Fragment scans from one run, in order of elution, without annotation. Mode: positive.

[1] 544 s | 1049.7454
strong (>30%): 254.2118 298.2379 1032.7174 1033.7235
medium (5-30%): 233.1893 255.2148 277.2172 342.2622 386.2906 430.3164 850.5521 1034.7269
weak (<5%): 204.1214 299.2415 321.2402 474.3456 518.3676 650.4478 851.5565 1035.7332 1049.7413

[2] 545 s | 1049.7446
strong (>30%): 254.2119 298.2374 1032.7178 1033.7224
medium (5-30%): 255.2148 277.2162 299.2411 342.2657 386.2906 430.3191 850.5504 851.5522 1034.7289
weak (<5%): 133.0878 175.0970 204.1236 233.1909 278.2191 431.3157 474.3398 1035.7362 1049.7477

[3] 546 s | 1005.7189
strong (>30%): 254.2119 988.6906 989.6973
medium (5-30%): 255.2153 277.2179 298.2381 342.2643 386.2889 806.5251 990.6996
weak (<5%): 233.1900 299.2401 321.2426 430.3155 474.3418 518.3682 807.5294 876.5682 991.6953 1005.7203

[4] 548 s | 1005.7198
strong (>30%): 254.2120 298.2377 988.6908
medium (5-30%): 255.2141 277.2169 342.2638 386.2902 806.5274 989.6944 990.6953
weak (<5%): 133.0852 233.1878 256.2157 278.2211 299.2406 430.3156 431.3190 474.3416 562.3969 807.5271 876.5701 991.7009 1005.7192

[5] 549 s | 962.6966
strong (>30%): 254.2120 944.6661
medium (5-30%): 255.2153 277.2159 298.2383 299.2417 342.2653 386.2907 430.3176 762.5013 945.6696 946.6738
weak (<5%): 233.1904 474.3415 763.5023 947.6812

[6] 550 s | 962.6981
strong (>30%): 254.2121 944.6667
medium (5-30%): 255.2157 277.2172 298.2388 299.2421 342.2661 386.2902 430.3160 762.4991 945.6699 946.6735
weak (<5%): 233.1911 763.5038

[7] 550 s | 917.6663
strong (>30%): 254.2119 900.6398
medium (5-30%): 255.2153 277.2169 298.2382 342.2656 386.2926 718.4733 719.4782 901.6417 902.6464
weak (<5%): 233.1903 299.2412 430.3164 788.5145

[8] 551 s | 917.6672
strong (>30%): 254.2119 900.6405
medium (5-30%): 255.2151 277.2169 298.2383 342.2639 386.2911 718.4730 719.4749 901.6441 902.6473
weak (<5%): 204.1249 233.1908 299.2411 430.3176 788.5167

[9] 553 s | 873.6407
strong (>30%): 254.2119 856.6143
medium (5-30%): 255.2153 277.2160 298.2382 386.2906 674.4480 675.4518 857.6177 858.6205
weak (<5%): 233.1910 299.2419 342.2639 430.3172 744.4887

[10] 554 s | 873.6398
strong (>30%): 254.2119 856.6128
medium (5-30%): 255.2144 277.2165 298.2386 299.2405 674.4478 675.4506 857.6171 858.6215
weak (<5%): 233.1911 342.2636 386.2904 430.3164 744.4883

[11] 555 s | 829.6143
strong (>30%): 254.2120 812.5878
medium (5-30%): 255.2147 277.2167 298.2383 630.4224 631.4258 813.5903 814.5920
weak (<5%): 233.1907 299.2424 342.2654 386.2896 430.3169 700.4633

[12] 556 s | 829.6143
strong (>30%): 254.2119 812.5872
medium (5-30%): 255.2150 277.2165 298.2379 630.4220 631.4244 813.5914 814.5937
weak (<5%): 233.1914 256.2179 299.2419 342.2639 386.2913 430.3170 518.2956 700.4629

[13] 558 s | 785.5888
strong (>30%): 254.2120 768.5607
medium (5-30%): 255.2154 277.2174 298.2386 586.3948 587.3988 769.5654
weak (<5%): 233.1902 299.2409 342.2654 386.2903 430.3158 474.2702 656.4373 770.5675

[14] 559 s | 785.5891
strong (>30%): 254.2121
medium (5-30%): 255.2153 298.2386 586.3953 587.3982 768.5616 769.5659
weak (<5%): 233.1901 277.2161 299.2421 342.2646 386.2909 430.3178 474.2678 656.4378 770.5669

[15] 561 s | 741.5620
strong (>30%): 254.2118
medium (5-30%): 255.2157 298.2378 542.3686 543.3715 612.4110 724.5359 725.5381
weak (<5%): 233.1902 277.2168 299.2418 342.2645 386.2903 430.2455 613.4128 726.5416

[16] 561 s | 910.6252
strong (>30%): 277.2175 910.6241
medium (5-30%): 87.0453 103.0398 121.0644 131.0691 147.0795 165.0905 175.0964 191.1059 233.1905 259.2042 278.2198 321.2416 335.2189 379.2506 423.2775
weak (<5%): 133.0877 149.0981 167.1056 177.0918 177.1118 179.1081 193.1208 197.1175 209.1175 219.1228 234.1929 235.1296 261.2230 267.1247 303.2258 304.2390 322.2462 467.3020 781.4753

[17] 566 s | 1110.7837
strong (>30%): 227.2007 1110.7872
medium (5-30%): 228.2049 233.1899 277.2165 359.2806
weak (<5%): 87.0462 133.0838 147.0820 209.1198 229.2083 234.1968 259.2060 271.2310 315.2590 403.3021

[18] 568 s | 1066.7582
strong (>30%): 227.2009 1066.7603
medium (5-30%): 228.2049 233.1910 277.2178
weak (<5%): 133.0863 165.0910 177.1121 229.2051 271.2259 278.2187 321.2424

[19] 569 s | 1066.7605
strong (>30%): 227.2005 1066.7648
medium (5-30%): 228.2055 233.1895 277.2159 359.2793
weak (<5%): 89.0600 121.0647 133.0855 147.0813 165.0907 229.2058 259.2041

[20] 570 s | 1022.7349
strong (>30%): 227.2009 1022.7346
medium (5-30%): 228.2046 233.1907 277.2167
weak (<5%): 133.0859 165.0922 259.2048 271.2261 278.2199 321.2433 359.2794

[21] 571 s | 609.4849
strong (>30%): 254.2125
medium (5-30%): 80.9494 165.0905 184.8902 198.8602 216.9268 242.8483 255.2113 298.1644 298.2365 309.1760 363.8038 410.2956 411.2993 437.1877 480.3375 481.3388

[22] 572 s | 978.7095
strong (>30%): 227.2013 978.7087
medium (5-30%): 228.2049 233.1911 277.2169
weak (<5%): 133.0857 165.0918 271.2278 278.2213 321.2431 359.2805

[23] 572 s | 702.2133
strong (>30%): 223.0642 299.0627 355.0703 356.0721 359.0293
medium (5-30%): 73.0477 149.0459 167.0555 224.0650 225.0438 267.0007 281.0526 285.0101 286.0109 297.0820 300.0627 341.0192 342.0195 357.0693 360.0293 361.0259 371.1016 372.1027 373.0964 429.0899 430.0920 431.0866 445.1236
weak (<5%): 207.0307 226.0474 282.0517 287.0095 301.0612 343.0153 358.0649 374.0921

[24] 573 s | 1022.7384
strong (>30%): 227.2012 1022.7319
medium (5-30%): 133.0857 228.2041 277.2145
weak (<5%): 121.0625 165.0939 225.1887 229.2057 233.1892 271.2277 272.2342 275.2062 278.2175 315.2561 344.7718 707.1685

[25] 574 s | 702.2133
strong (>30%): 223.0641 299.0619 355.0706 356.0709 359.0294
medium (5-30%): 73.0476 149.0443 167.0552 224.0643 225.0435 266.9989 281.0514 285.0121 286.0095 297.0836 300.0624 301.0606 341.0187 342.0159 357.0691 360.0274 361.0286 371.1003 372.1035 373.0948 429.0882 430.0879 431.0872 445.1183
weak (<5%): 147.0667 207.0326 267.9989 282.0568 283.0493 287.0096 298.0856

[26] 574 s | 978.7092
strong (>30%): 227.2012 978.7084
medium (5-30%): 228.2038 233.1904 277.2176
weak (<5%): 133.0864 165.0910 271.2268 278.2184 321.2450 359.2781

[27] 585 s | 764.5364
strong (>30%): 227.2011 228.2048 764.5369
medium (5-30%): 229.2068 230.2099 761.5819 762.5857
weak (<5%): 96.0898 121.0639 166.0958 178.1156 196.8646 198.8697 233.1915 234.1928 235.2011 254.8260 256.8234 277.2179 278.2211 279.2227 302.8227 314.7859 316.1886 342.7667 360.2853 432.6806 436.7008 437.1954 602.5797 760.5834 762.8500

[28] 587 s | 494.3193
strong (>30%): 253.0429 309.1057 365.1689
medium (5-30%): 254.0483 310.1109 327.1157 366.1722 367.1769 383.1801 421.2307 422.2283 494.3169
weak (<5%): 80.9476 89.0599 121.0651 138.9071 147.1167 165.0873 175.0338 195.0202 221.1345 237.1143 271.0533 274.8057 277.2078 316.1898 318.7918 363.1789 381.8063 384.1859 437.1879 478.2991

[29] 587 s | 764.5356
strong (>30%): 227.2023 228.2035 229.2098 761.5905 764.5377
medium (5-30%): 80.9452 196.8656 209.0788 230.2128 233.1874 254.8271 256.8216 258.8223 272.2284 284.8158 342.7764 412.2484 434.6941 499.2799 548.5976 761.5417

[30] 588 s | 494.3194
strong (>30%): 253.0424 309.1056 365.1684
medium (5-30%): 147.1167 254.0470 271.0554 310.1072 327.1157 366.1724 383.1774 421.2296 494.3216
weak (<5%): 82.9440 121.0653 133.1009 177.0081 197.0837 233.1900 311.1111 363.1749 367.1684 381.8020 384.1812 422.2281 437.1893

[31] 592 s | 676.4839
strong (>30%): 676.4849
medium (5-30%): 227.2007 228.2048 229.2083
weak (<5%): 80.9479 253.1461 277.2178 279.2339 317.1983 397.1841 437.1949 495.2652 551.3282 563.3553 607.3948 673.5229

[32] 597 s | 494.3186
strong (>30%): 80.9479 253.0411 309.1060 310.1099 365.1664 437.1938
medium (5-30%): 82.9459 89.0602 91.0536 171.0053 177.0928 177.1130 184.8889 184.9504 200.8629 254.0486 271.0526 285.8147 326.1491 366.1635 408.7902 421.2392 426.7869 475.3992

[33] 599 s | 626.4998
strong (>30%): 227.2006 623.0316 624.0363
medium (5-30%): 223.0646 228.2042 254.8240 285.0104 299.0617 341.0188 355.0703 356.0691 371.1032 456.9859 478.9868 540.0071 541.0100
weak (<5%): 80.9491 82.9455 91.0604 149.0776 224.0694 225.0435 233.1897 267.1124 267.9986 268.9864 281.0554 335.2222 372.1095 392.9682 394.9771 429.0998 458.9857 542.0149 622.0331 624.6317

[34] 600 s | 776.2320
strong (>30%): 223.0638 299.0622 355.0702 356.0722 359.0288 371.1017
medium (5-30%): 149.0450 167.0552 224.0648 225.0447 266.9995 281.0508 285.0094 286.0117 297.0831 300.0626 341.0179 342.0214 357.0681 360.0315 361.0268 372.1021 373.0984 415.0384 429.0895 430.0907 431.0859 445.1209
weak (<5%): 73.0463 157.0844 282.0534 283.0502 301.0587 358.0694 446.1243 503.1070

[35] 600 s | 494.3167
strong (>30%): 309.1047 365.1662 437.1938 494.3200
medium (5-30%): 121.0641 146.0974 156.0701 171.0123 198.8621 233.1927 253.0431 310.1109 366.1716 408.7836 415.8011 421.2281

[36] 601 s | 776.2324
strong (>30%): 223.0636 299.0627 355.0704 356.0715 359.0295 371.1015
medium (5-30%): 73.0467 149.0451 167.0562 224.0643 225.0442 266.9995 281.0516 285.0097 286.0114 297.0824 300.0629 301.0600 341.0189 357.0681 360.0294 361.0269 372.1022 373.0935 429.0885 430.0900 431.0880 445.1216
weak (<5%): 282.0525 287.0081 298.0847 342.0189 358.0680 415.0361 446.1203 503.1061

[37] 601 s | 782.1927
strong (>30%): 223.0643 225.0585 299.0636 300.0622 355.0716 356.0721 357.0678 358.0684 361.0270 373.1004 782.1844
medium (5-30%): 167.0550 224.0670 266.9990 281.0516 282.0515 283.0516 285.0105 286.0084 287.0099 301.0612 302.0619 343.0162 344.0184 359.0302 359.0668 360.0291 362.0286 371.1010 372.1051 374.1000 429.0895 430.0874 431.0847 432.0888 446.1200

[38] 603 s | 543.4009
strong (>30%): 543.4007
medium (5-30%): 80.9486 257.2659
weak (<5%): 133.0838 180.8747 225.1077 228.2058 256.2668 285.2973 344.7727 431.2811 499.2734 540.3204 540.5308

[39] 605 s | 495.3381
strong (>30%): 493.3129
medium (5-30%): 121.0663 133.0861 253.0409 309.1119 310.1053 365.1683 437.1922
weak (<5%): 80.9477 89.0598 109.1069 111.0404 157.0819 184.8901 233.1902 318.7936 364.1715 421.2275

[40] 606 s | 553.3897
strong (>30%): 313.1808 550.6273 553.3884
medium (5-30%): 207.0327 223.0634 224.0652 225.0415 263.1971 267.0006 281.0526 285.0117 299.0619 300.0649 314.1851 355.0693 356.0703 551.6345
weak (<5%): 73.0470 133.0860 140.9021 167.0507 226.0400 282.2821 297.0772 301.0541 315.1841 341.0301 343.0131 357.0701 361.0402 365.2803 371.0991 437.1924 438.1970

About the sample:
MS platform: maXis
Study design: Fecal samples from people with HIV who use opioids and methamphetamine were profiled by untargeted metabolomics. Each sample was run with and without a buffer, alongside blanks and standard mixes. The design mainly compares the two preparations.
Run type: blank
Method: C18 RP-UHPLC, Bruker maXis Impact
Data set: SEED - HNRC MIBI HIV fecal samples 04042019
